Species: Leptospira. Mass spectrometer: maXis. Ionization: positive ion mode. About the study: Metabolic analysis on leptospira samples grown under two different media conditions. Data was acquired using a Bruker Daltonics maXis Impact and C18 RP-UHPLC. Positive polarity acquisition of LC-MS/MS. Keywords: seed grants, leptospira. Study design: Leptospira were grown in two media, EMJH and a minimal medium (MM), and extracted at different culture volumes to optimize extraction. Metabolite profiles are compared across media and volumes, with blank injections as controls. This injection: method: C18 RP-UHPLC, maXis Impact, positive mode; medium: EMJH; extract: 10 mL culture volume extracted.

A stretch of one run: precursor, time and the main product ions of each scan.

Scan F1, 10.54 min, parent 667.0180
mz,intensity
95.091,5
133.095,5
267.281,6
283.281,16
309.297,90
310.302,20
311.313,100
312.317,15
663.504,17
664.010,5
664.499,10
665.497,8

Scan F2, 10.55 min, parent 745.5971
mz,intensity
135.124,4
164.020,5
184.086,5
265.271,13
283.282,4
308.315,6
309.298,40
310.302,9
311.312,11
337.330,22
338.335,5
339.310,6
603.570,100
604.574,28
605.577,9

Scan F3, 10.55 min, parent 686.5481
mz,intensity
95.091,4
184.085,5
309.298,97
310.302,18
311.314,100
312.318,21
339.347,13
547.503,8
683.509,10
684.014,6
684.511,4

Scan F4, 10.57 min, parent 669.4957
mz,intensity
87.049,4
265.269,3
283.280,13
309.298,41
310.300,8
311.313,54
312.318,9
313.323,4
669.495,100

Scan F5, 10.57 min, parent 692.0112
mz,intensity
95.092,4
97.108,4
184.084,5
267.283,4
309.297,82
310.302,17
311.313,85
312.317,19
313.321,5
337.334,4
547.505,5
551.535,12
689.475,5
690.493,4
692.010,100

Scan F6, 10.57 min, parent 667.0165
mz,intensity
85.107,5
87.050,5
95.090,6
99.051,6
121.108,4
135.125,4
283.278,20
309.252,4
309.298,86
310.300,19
311.313,100
312.318,21
663.523,11
664.009,13
664.508,9
665.492,6

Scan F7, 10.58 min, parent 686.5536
mz,intensity
95.092,4
133.094,5
309.298,86
310.302,19
311.313,100
312.316,22
339.347,10
340.347,5
547.502,7
682.999,4
683.504,9
684.005,6

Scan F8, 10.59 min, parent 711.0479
mz,intensity
309.298,94
310.302,23
311.314,100
312.317,26

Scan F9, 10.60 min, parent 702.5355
mz,intensity
133.094,8
184.085,13
283.282,11
309.298,100
310.302,20
311.315,82
312.320,18
335.238,7
337.331,16
338.334,7
339.349,5
669.491,4
698.979,5
699.462,6
699.512,8
699.591,9
700.523,8
700.591,4
701.018,6
702.532,16

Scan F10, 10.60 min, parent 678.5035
mz,intensity
109.107,9
135.127,4
184.087,6
283.281,81
284.282,12
309.299,65
310.302,15
311.316,88
312.317,26
337.334,8
339.348,21
340.348,5
535.507,6
613.389,4
675.505,14
676.510,8
676.995,4
678.502,100

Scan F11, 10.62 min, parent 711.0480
mz,intensity
309.299,88
310.302,21
311.314,100
312.318,23

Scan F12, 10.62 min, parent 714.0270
mz,intensity
95.092,5
109.108,4
265.270,7
309.299,96
310.302,21
311.314,100
312.318,26
313.323,4
573.521,5
577.554,59
578.557,8
714.027,88
